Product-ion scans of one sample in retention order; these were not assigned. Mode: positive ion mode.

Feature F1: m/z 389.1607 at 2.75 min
103.0553 39
108.0574 53
135.0423 46
137.0622 37
137.0994 46
141.0595 37
141.0925 33
165.1213 35
167.0969 37
175.0459 44
190.0451 35
192.0390 100
193.0499 35
201.0509 39
205.0170 39
207.0651 46
209.1489 37
210.9867 46
217.0451 46
219.0326 44
225.0796 35
263.0754 44
279.1338 35
280.0912 42
317.1371 40
327.0333 42
330.1667 42
335.1017 37
347.2863 35
355.0993 40
357.6591 51
359.1104 40
386.2273 37
387.1364 60
387.1619 40
387.2713 37

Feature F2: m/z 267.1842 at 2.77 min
104.0486 13
117.0710 12
118.0367 10
121.0298 7
123.0372 13
133.1039 14
139.1485 10
141.0877 14
153.0859 12
161.1017 12
167.0788 11
171.1145 12
171.9816 13
175.0386 26
177.0479 12
177.1643 11
207.0664 34
209.1165 14
215.1033 11
220.0959 12
231.1386 13
233.1014 10
237.0826 12
238.1460 11
242.0523 14
243.0370 11
247.1380 11
249.1405 13
251.1273 14
265.1043 100
265.1405 79

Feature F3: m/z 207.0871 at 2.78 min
99.0466 3
107.0486 20
119.0488 25
120.0518 3
121.0276 4
128.9597 4
133.0300 3
133.1038 3
135.0414 3
138.0741 3
138.0975 3
147.0441 30
148.1306 4
149.0224 6
149.0594 3
149.0947 14
150.1011 5
151.1110 3
153.0897 5
157.0391 12
161.0571 3
161.0975 10
163.0456 4
163.1167 3
165.0905 3
167.1045 5
169.0635 3
175.0385 100
176.0429 9
177.0437 10
177.1035 3
179.0014 3
179.0677 11
181.0900 3
189.1279 5
192.0420 23

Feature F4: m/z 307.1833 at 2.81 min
124.0138 29
159.1143 26
166.0857 30
168.1006 31
178.0811 26
181.0497 100
191.0796 24
200.9972 24
211.0963 24
213.1580 28
216.9716 32
218.0683 30
219.1001 38
233.1530 25
235.0938 24
237.0305 31
243.1113 26
247.0142 24
251.0584 26
252.0611 25
252.1274 26
259.0885 26
264.1598 26
270.2272 29
273.1635 25
284.6949 35
286.0652 38
289.1131 28
289.1365 20
291.1518 44
292.2010 31
297.1085 26
305.1327 19

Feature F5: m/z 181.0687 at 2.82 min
94.0360 10
95.0099 10
95.0509 12
108.0220 13
110.0348 11
114.9232 18
120.0453 11
121.1019 10
123.0069 38
123.0392 12
125.0610 13
135.1161 11
137.0573 13
137.0955 15
138.0679 12
139.0382 10
145.0159 11
145.1237 11
148.0338 13
153.0219 13
153.0544 100
155.0502 12
155.1047 11
160.9907 11
162.0114 12
165.0522 18
166.0268 15
168.0748 11
171.0312 11
171.0640 46
172.0337 12
179.0703 12
179.1080 10
179.1459 9

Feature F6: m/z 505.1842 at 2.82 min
94.9792 57
114.0553 55
141.0593 52
160.0461 50
163.0760 73
181.0448 92
182.0508 52
186.0400 57
199.0598 63
209.1509 65
238.0171 63
245.1771 65
248.0996 55
249.1498 52
255.0179 80
264.0822 55
265.1443 52
276.0165 55
279.0537 60
279.1268 52
283.0784 65
283.1451 95
284.1516 52
311.1007 55
320.0751 57
335.0649 75
371.2116 57
387.0948 68
418.1623 68
432.1020 65
449.2439 52
500.1227 57
502.1275 100
503.1246 63
503.1927 75
503.2755 82

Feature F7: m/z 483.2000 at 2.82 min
95.0515 2
108.0196 3
110.0357 3
123.0452 2
125.0192 3
137.0224 2
137.0605 2
138.0320 5
140.0486 7
151.0403 7
153.0556 9
155.0651 2
171.0677 5
181.0497 100
182.0546 10
183.0555 4
199.0596 13
199.1551 2
207.0644 3
211.1107 2
231.0647 17
231.0922 3
232.0703 2
249.0768 9
265.1397 3
267.1533 2
283.0822 8
295.0780 2
313.0856 4
325.0926 7
326.0967 3
343.1014 21
344.1078 3
349.1298 2
405.1255 2
406.4712 2

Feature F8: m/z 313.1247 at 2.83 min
97.0422 5
105.0333 22
106.0342 5
106.0496 5
108.0201 9
111.1188 6
123.0437 9
127.0880 6
128.0469 6
139.0758 5
143.0926 6
149.0589 100
150.0631 14
151.0399 69
165.0011 5
169.0493 17
181.0516 8
199.0794 5
201.0535 6
206.0971 5
209.0953 5
211.0732 6
212.1201 5
219.1012 5
233.0740 5
237.1039 5
241.1159 5
249.0304 5
252.1022 5
254.0726 5
257.1527 5
272.0867 5
275.1485 5
279.1235 5
279.1999 6
295.0779 13

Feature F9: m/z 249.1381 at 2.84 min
101.0587 21
105.0341 21
115.0538 69
121.0647 43
122.9137 24
129.0708 49
141.0702 100
142.0741 29
143.0498 21
143.0842 30
144.0560 30
145.0654 36
146.0750 36
153.0736 42
155.0488 26
159.0807 64
168.0284 23
169.0867 21
173.0627 26
187.0758 59
189.0906 43
190.0970 32
199.0730 40
202.1008 21
203.0660 34
204.0780 58
205.0822 34
206.0857 22
216.0150 26
217.0866 32
219.1002 34
221.0791 21
221.1161 26
231.1026 29
233.0807 43
247.0889 28

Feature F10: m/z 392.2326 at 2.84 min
99.0007 5
106.0393 4
116.0653 4
145.0614 5
149.0612 4
155.0329 5
160.0600 14
161.0487 4
162.0711 5
172.0616 23
186.0769 5
188.0578 7
189.0614 22
190.0741 4
196.0779 5
201.0084 4
202.0744 5
212.0969 5
225.0581 5
227.0909 4
232.1310 5
242.1405 7
249.1015 4
252.0832 5
252.1937 4
260.1504 100
261.1522 20
273.1075 6
277.1440 4
285.1083 4
300.1594 4
304.0956 4
304.1267 5
319.0800 5
382.1002 5
390.1205 5

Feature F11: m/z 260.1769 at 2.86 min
105.0324 40
108.0407 45
119.0323 53
123.0834 45
125.0959 55
133.8296 45
143.1120 60
145.0485 77
147.0677 49
149.1024 51
151.1145 43
156.0445 53
160.0584 96
161.0483 47
171.0999 98
172.0636 43
189.1098 47
198.0764 47
199.1355 77
200.1355 47
205.1192 53
208.1400 45
209.1509 40
215.0489 43
225.1103 60
225.1416 47
226.1242 40
227.1227 98
227.1605 49
241.0816 49
243.0905 47
243.1267 57
245.1403 100
258.1762 36

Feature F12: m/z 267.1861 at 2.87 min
97.0950 26
99.0474 29
105.0752 29
110.0650 31
113.9640 37
120.0453 29
123.0790 32
127.0747 51
133.0350 32
133.0625 31
133.1015 26
139.0710 35
141.0215 31
141.0687 37
147.0991 28
153.0957 35
170.0549 35
176.1469 32
184.0548 32
187.0800 29
189.1279 29
191.1017 31
204.8915 37
208.1027 29
213.1579 28
221.0850 29
231.1091 32
233.1546 32
237.1131 31
241.0418 31
249.1100 75
249.1434 56
249.1911 32
251.1712 32
253.0026 28
265.1378 100

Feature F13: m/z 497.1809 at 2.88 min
95.0500 3
97.0265 5
113.0595 3
133.0304 3
137.0574 3
138.0311 3
140.0473 5
149.0661 3
153.0524 14
155.0705 6
166.0191 3
167.0658 5
179.8472 3
181.0495 100
182.0507 11
183.1093 3
185.1137 3
199.0592 14
199.0878 3
200.0681 3
251.0615 3
267.1562 15
268.1721 3
270.1912 4
271.0907 4
283.0669 3
303.0876 4
325.0925 21
327.0952 4
337.1070 11
343.1030 25
344.1052 5
347.1132 7
391.7480 3
478.8694 4
495.1868 6

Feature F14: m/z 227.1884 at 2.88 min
91.0540 8
95.0857 13
99.0430 13
99.0803 13
105.0324 8
105.0678 10
107.0864 8
109.1015 70
110.1054 8
121.1042 19
123.0799 29
123.1159 11
125.0852 13
127.0756 29
127.1108 48
129.0907 10
133.0988 17
135.0792 13
139.1114 12
149.0967 12
149.1331 11
151.1113 65
152.1134 15
153.0915 9
157.1235 8
167.1401 11
169.1225 30
173.1344 22
191.0879 8
191.1424 40
194.0925 8
207.0694 19
207.1303 13
208.0598 10
209.1528 100
210.1578 21

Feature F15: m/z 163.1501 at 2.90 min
89.0576 11
91.0560 6
95.0470 6
100.9902 5
101.0948 29
105.0332 38
105.0671 6
107.0472 6
107.0707 100
108.0727 12
119.0540 7
123.0803 15
129.0567 8
131.0485 12
135.0791 6
145.0159 12
145.1250 6
160.0756 7

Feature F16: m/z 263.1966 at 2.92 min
111.0098 5
113.0341 3
120.0562 3
121.0669 6
128.0580 3
129.0206 3
129.0590 3
135.9401 3
145.0150 5
149.0491 5
157.0486 5
171.0052 4
176.9832 3
181.0383 3
182.1062 100
183.0999 4
183.1192 6
184.1003 4
190.0970 3
200.0990 3
207.0973 3
208.0999 3
217.0503 6
218.1564 3
219.0918 9
221.9847 3
224.1047 3
227.1579 3
235.0621 14
237.1046 6
243.1211 5
244.1272 3
247.0824 4
252.0896 3
261.1063 6
261.1280 4

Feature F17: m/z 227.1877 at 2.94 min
97.0618 17
99.0435 9
99.0790 8
105.0701 17
107.0873 18
109.1005 100
110.1055 10
119.0864 23
121.1053 10
123.0808 40
123.1172 16
125.0968 14
127.0790 10
127.1114 86
131.0835 10
133.1023 19
135.0799 8
137.0918 19
139.1117 9
149.1315 30
151.1106 71
153.0876 12
162.0747 6
163.1079 6
167.1445 26
168.1462 13
169.1226 18
173.1323 23
179.1429 10
182.1099 6
185.1129 8
191.1422 45
208.1372 6
209.0828 7
209.1527 92
210.1569 22

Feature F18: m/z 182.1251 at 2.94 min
95.0800 1
96.0927 1
97.9708 1
101.0981 1
105.0324 1
107.0697 13
108.0180 1
108.0733 1
111.0096 2
115.0447 1
119.0025 1
120.0519 1
123.0452 2
123.0785 1
123.1140 1
125.0388 1
129.0222 2
131.0391 2
137.0993 2
141.1276 1
141.9572 1
145.0168 4
145.1233 2
150.0508 1
154.0747 3
154.1381 1
160.0760 2
162.0617 1
162.1279 1
163.1331 100
164.1352 10
165.0343 1
165.0894 2
165.1327 2
167.0548 2
180.0731 5

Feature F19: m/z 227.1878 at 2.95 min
99.0419 11
107.0842 12
109.0653 8
109.1009 44
110.1032 7
111.0819 11
117.0700 8
119.0871 10
121.0659 8
121.1008 11
123.0800 47
123.1160 11
124.0840 8
125.0960 28
126.1006 9
127.0752 10
127.1114 45
133.1004 9
137.0962 11
141.0886 11
149.1325 18
151.1109 68
152.1140 9
153.0898 15
155.1072 7
163.1463 7
167.1408 16
169.1214 18
171.1020 8
173.1329 18
185.1163 17
189.1111 8
191.1438 38
192.1466 9
209.1537 100
210.1568 13

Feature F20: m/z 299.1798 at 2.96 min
85.9137 4
98.9770 4
101.0613 4
103.0370 4
105.0700 15
107.0490 4
107.0858 33
108.0854 5
111.0447 29
112.0473 5
123.0815 4
127.0768 4
128.9935 4
129.0548 42
130.0584 7
135.0807 100
136.0841 16
147.0661 34
165.0775 11
166.0774 7
171.0339 4
185.1191 4
191.1099 4
195.0771 5
195.1096 4
197.1206 5
207.1145 4
217.1123 4
227.0602 6
234.1194 4
236.1406 5
245.0725 4
257.2489 6
263.1228 4
265.1384 5
270.1184 4

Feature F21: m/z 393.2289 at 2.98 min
103.0532 42
109.0330 42
111.0057 53
123.0814 40
137.0608 38
148.0484 43
153.0516 42
167.0327 38
167.0609 36
177.0533 42
198.0654 38
209.0766 100
211.0849 40
218.1155 45
221.1089 42
224.9927 40
227.0694 38
233.0815 60
245.0466 38
246.1496 38
247.0925 38
255.0912 38
261.1023 40
264.1315 28
294.1245 51
301.1457 38
305.1160 45
314.1452 43
339.2159 40
357.1253 49
391.1071 36
391.1436 28
391.1820 36
391.2113 49
391.2415 40

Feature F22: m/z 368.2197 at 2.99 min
91.0514 5
95.0238 5
119.0606 6
120.0584 5
121.0615 5
133.1011 17
136.0517 5
147.0823 5
147.9758 5
148.0508 20
149.0578 12
165.0472 6
167.0429 5
181.0886 5
191.1427 9
208.0255 5
209.1511 7
216.1058 5
218.1292 37
219.0913 5
219.1322 7
235.0086 5
235.8200 5
236.0979 5
236.1390 100
237.1450 27
238.1468 6
254.1125 6
266.0828 5
279.0905 6
286.1124 5
297.1327 5
311.1631 5
365.1394 7
366.1402 52
366.1977 9

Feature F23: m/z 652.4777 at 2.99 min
101.0588 7
133.0833 13
134.0874 8
155.1023 7
157.1020 7
176.0098 7
179.1334 7
235.0757 7
237.0398 7
237.1010 7
245.0341 7
307.1609 8
309.1682 10
310.1828 7
322.1310 7
324.1754 7
337.1043 100
338.1089 19
339.1060 9
339.2195 7
343.1056 7
368.2073 7
374.2249 8
383.1972 8
435.0889 7
463.3008 8
478.1520 10
490.1426 8
492.2224 8
494.6691 7
497.5342 8
497.6007 9
583.5873 8
589.8527 10
635.3761 12
636.4028 8

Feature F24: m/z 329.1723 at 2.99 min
85.9598 11
105.0327 24
109.0620 10
137.0587 9
140.9957 9
149.0587 100
165.0677 9
170.0681 9
178.0799 9
190.0792 15
199.9248 12
202.0765 15
209.1160 15
211.0747 27
218.0717 12
219.0773 15
223.0713 14
225.0898 18
226.0915 9
230.0729 10
233.0620 10
234.0586 11
237.0506 9
237.0903 42
242.1081 11
249.0920 17
263.1054 12
265.0816 11
273.0847 9
291.0893 17
292.1029 15
293.1184 23
309.1018 14
310.1209 13
311.1281 78
312.1271 12

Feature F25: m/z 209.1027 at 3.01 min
91.0540 7
102.0473 4
103.0542 6
105.0345 4
107.0498 4
110.0340 2
117.0332 8
118.0413 4
119.0490 6
121.0642 14
123.0432 3
131.0495 12
133.0299 5
134.0352 4
136.0474 3
139.0355 3
145.0280 19
146.0344 3
147.0433 7
148.0504 5
149.0597 27
150.0628 4
153.0548 6
159.0510 4
162.0302 3
164.0453 4
166.0624 3
176.0454 4
177.0547 100
178.0587 14
180.0801 3
181.0499 4
181.0857 14
191.0707 37
192.0734 6
194.0579 5

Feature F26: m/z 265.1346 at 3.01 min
115.0541 46
116.0604 16
117.0704 16
118.0764 6
127.0537 15
128.0607 14
130.0420 8
131.0484 9
132.0557 5
145.0662 19
147.0452 14
148.0484 6
155.0603 7
156.0589 9
172.0530 6
173.0587 57
174.0627 15
175.0388 11
190.0616 31
191.0667 10
192.0703 6
203.0682 7
204.0749 6
205.0861 100
206.0888 16
209.1162 8
210.1240 5
217.0847 44
218.0884 5
219.0968 4
223.0965 8
231.1371 6
235.0997 10
244.8411 5
249.1472 6
263.1252 7

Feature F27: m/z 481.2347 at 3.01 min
94.0418 8
122.0336 19
124.0404 10
137.0594 100
138.0624 18
146.0353 8
180.0766 9
183.1040 8
194.0770 14
195.0749 8
203.0715 8
221.0645 9
225.0135 9
227.0771 9
252.0802 8
265.0857 14
279.1103 9
285.1122 24
286.1117 19
297.1104 20
299.1340 8
308.0672 9
315.1261 13
321.1313 12
323.1509 9
327.1158 9
329.0619 9
372.0972 9
410.1634 9
421.1625 36
422.1628 10
433.1635 25
445.1533 11
451.1684 12
452.1649 9
461.1976 12

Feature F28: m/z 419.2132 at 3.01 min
115.0535 8
117.0696 12
128.0634 5
145.0644 21
147.0416 4
155.0611 3
156.0573 13
167.0696 27
173.0595 22
190.0618 16
191.0665 3
203.0705 5
205.0861 100
206.0874 13
208.0511 6
217.0866 40
218.0901 7
219.0990 5
223.0971 3
235.0962 33
236.0976 4
247.0957 11
265.1070 28
266.1121 5
269.0797 5
323.1252 6
330.1104 20
331.1167 9
339.1254 4
351.1239 8
352.1288 3
371.1500 4
383.1485 16
384.1504 6
401.1595 19
402.1611 6

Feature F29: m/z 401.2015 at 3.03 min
129.0674 9
156.0539 9
157.0615 9
167.0705 61
168.0747 9
173.0722 11
185.1156 12
195.0669 9
205.0860 23
206.0892 9
208.0544 10
217.0853 62
218.0921 11
219.0982 15
231.0824 10
239.0874 11
247.0971 35
271.0927 11
272.1504 42
278.0981 12
299.0889 18
307.0944 9
310.1048 10
311.1346 9
319.0924 19
323.1268 18
330.1074 32
331.1154 38
339.1189 29
351.1217 40
352.1279 19
369.1303 9
371.1503 9
383.1491 100
384.1502 24
385.1512 11

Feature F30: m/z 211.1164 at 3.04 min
105.0316 67
105.0694 27
106.0409 48
106.0721 28
107.0511 35
109.1097 26
115.0576 24
121.0653 47
122.0775 35
125.0633 26
133.1001 47
134.0367 31
138.0624 29
139.0687 24
148.8501 24
149.0600 100
149.1049 28
149.1316 27
151.1096 47
159.0491 29
161.0588 31
163.0709 51
167.0704 47
167.1067 38
169.1203 24
174.1420 28
177.0523 43
177.1140 24
178.0466 28
179.0428 26
181.0811 27
191.0697 50
191.1071 27
196.0585 27
209.0803 29
209.1151 51

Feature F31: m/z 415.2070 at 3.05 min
119.0154 22
123.9230 21
132.0553 34
133.0648 25
135.0121 29
137.0644 20
141.0003 23
149.0588 21
165.0726 23
171.0336 73
175.0430 21
183.0313 32
189.0443 36
191.1043 25
197.0508 29
201.0422 28
209.0482 40
211.0963 34
212.0998 21
227.0588 100
245.0682 46
253.0564 21
262.0764 22
263.0804 55
264.0889 21
265.0893 29
267.0695 25
287.1557 22
320.1676 24
322.1201 24
343.2223 22
361.1413 22
400.2978 22
412.2193 22
413.1237 30
413.2060 45

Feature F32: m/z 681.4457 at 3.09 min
129.0725 3
143.1152 4
147.1135 4
152.0789 4
171.1196 3
204.1342 6
211.1799 3
261.0955 3
305.1329 4
307.1564 7
309.1679 3
337.1049 44
337.1963 7
338.1099 8
342.2063 4
353.1869 3
365.1369 100
365.2370 4
366.1377 25
367.1344 3
395.2032 4
402.6719 3
407.2490 3
416.1845 3
433.2532 3
475.1217 3
495.2435 3
499.1847 3
526.3478 3
556.3341 3
569.8552 3
577.1876 3
598.3259 3
607.2750 4
633.6897 3
679.6323 3

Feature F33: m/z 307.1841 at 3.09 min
109.1013 38
121.1040 29
127.0723 35
137.0038 32
144.0025 33
150.0604 30
165.0853 30
170.9947 38
184.1330 33
194.0924 30
195.0520 32
201.1634 33
204.1096 30
205.1261 32
206.1198 36
215.0342 42
215.0955 35
216.0675 33
224.1016 33
231.1656 42
235.0632 36
237.1742 32
238.0599 33
239.0825 42
241.0787 38
242.0861 42
242.2099 39
247.0609 33
250.1581 44
260.1390 35
271.2051 30
273.0713 39
276.0890 33
279.1300 38
287.1117 35
305.1321 100

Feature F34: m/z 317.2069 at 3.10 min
105.0333 32
106.0352 4
106.0673 4
107.0486 100
108.0513 4
121.0603 7
133.0664 33
134.0710 7
141.0569 5
147.0801 14
148.9932 4
149.0595 87
150.0619 20
163.0759 4
165.0955 10
176.1151 7
187.1121 22
188.1189 8
193.0800 8
194.0675 4
198.9980 4
201.0252 5
202.1035 4
220.1060 9
247.1328 6
255.1194 6
263.0814 5
263.1295 4
266.1085 4
279.1581 4
281.1526 8
282.1571 4
282.7490 6
283.1571 11
284.1567 4
315.0758 4

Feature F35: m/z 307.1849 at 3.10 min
109.0670 49
111.0831 39
125.8828 51
135.0860 49
143.0735 45
145.0494 45
147.0363 61
161.1016 100
167.0658 45
173.0574 43
181.0863 39
187.0283 39
192.0784 47
211.0702 41
222.0231 47
245.1521 37
254.1803 37
259.0971 47
265.1817 39
288.2245 39
289.1738 43
291.8814 45
305.1364 76

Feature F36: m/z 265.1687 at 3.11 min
91.0562 31
111.0817 33
123.0860 43
129.0670 36
132.0530 34
141.0852 33
147.1183 44
148.0458 34
149.0636 43
154.9066 33
157.0320 38
163.0683 67
166.0728 34
173.0631 34
181.0435 38
187.0609 36
187.1126 36
190.0667 38
191.1015 38
191.1400 39
193.0800 36
201.0910 44
205.0836 36
209.1145 100
217.0565 44
217.0887 33
221.1530 34
229.1440 66
231.1343 39
235.0906 33
236.0671 38
238.0845 34
247.0859 34
249.1096 44
249.1517 57
263.1330 64

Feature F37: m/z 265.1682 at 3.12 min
95.0857 18
107.0490 21
111.1166 18
123.0768 18
123.1121 19
125.0343 22
129.0996 19
142.0954 20
146.0712 24
149.0611 21
149.0975 30
150.0921 19
155.1046 18
173.1015 18
173.1169 53
186.1321 20
189.1048 24
202.1063 19
203.0656 17
205.1233 16
209.0761 23
209.1149 38
213.1288 31
218.0682 44
227.0758 22
227.1297 18
228.1436 16
229.1463 100
230.1601 18
231.1382 32
247.0756 24
247.1273 16
249.1499 31
251.1086 23
263.1218 86
263.1849 20

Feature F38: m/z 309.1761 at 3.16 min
105.0671 8
107.0882 8
109.0994 13
117.0021 8
119.0910 7
121.0434 10
144.0217 9
151.1121 9
153.0638 9
153.0909 12
157.0645 10
173.1360 7
174.0424 8
179.1094 7
189.1216 9
193.1299 7
197.1123 9
203.1124 9
203.1395 12
210.1240 9
214.1520 8
223.1297 8
243.2013 7
246.1308 9
258.1709 10
273.1734 8
275.1189 8
276.0794 8
289.0828 9
291.1339 100
292.1369 14
293.1330 14
302.2022 7
305.0777 7
307.1160 9
307.1518 77

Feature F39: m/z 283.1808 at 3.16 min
95.0490 28
99.0463 25
107.0491 26
111.1209 35
115.0533 26
125.0945 26
135.1185 32
139.0360 27
139.0571 29
147.0076 25
158.0478 31
166.1575 27
178.0759 26
181.1202 26
183.1038 25
184.1412 25
187.0750 27
189.0815 27
191.0714 25
191.0989 26
193.0608 28
196.0697 26
205.0738 27
209.0705 36
215.2123 26
221.0763 26
223.2009 31
238.0724 26
249.1481 27
253.0874 100
254.0889 26
261.0701 28
263.0913 26
265.1409 40
281.1394 41
281.1784 51

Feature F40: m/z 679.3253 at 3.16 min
103.0532 7
151.0783 4
163.0710 4
163.1142 4
181.0583 4
193.1161 4
215.1452 4
218.1418 4
252.1812 4
271.1693 6
279.1602 4
288.8428 4
291.0908 4
297.1360 6
314.1416 5
324.1681 4
335.1837 5
337.1035 53
337.2058 5
338.1091 15
353.1909 4
357.0875 4
365.1351 100
366.1380 19
367.1318 4
402.1379 4
407.7310 4
421.2703 4
443.2592 4
485.1375 4
496.2976 4
525.3066 4
549.6769 4
569.1678 4
625.9117 4
632.2997 4

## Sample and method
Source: Homo sapiens
Acquired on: maXis
Material: skin swab
Dataset: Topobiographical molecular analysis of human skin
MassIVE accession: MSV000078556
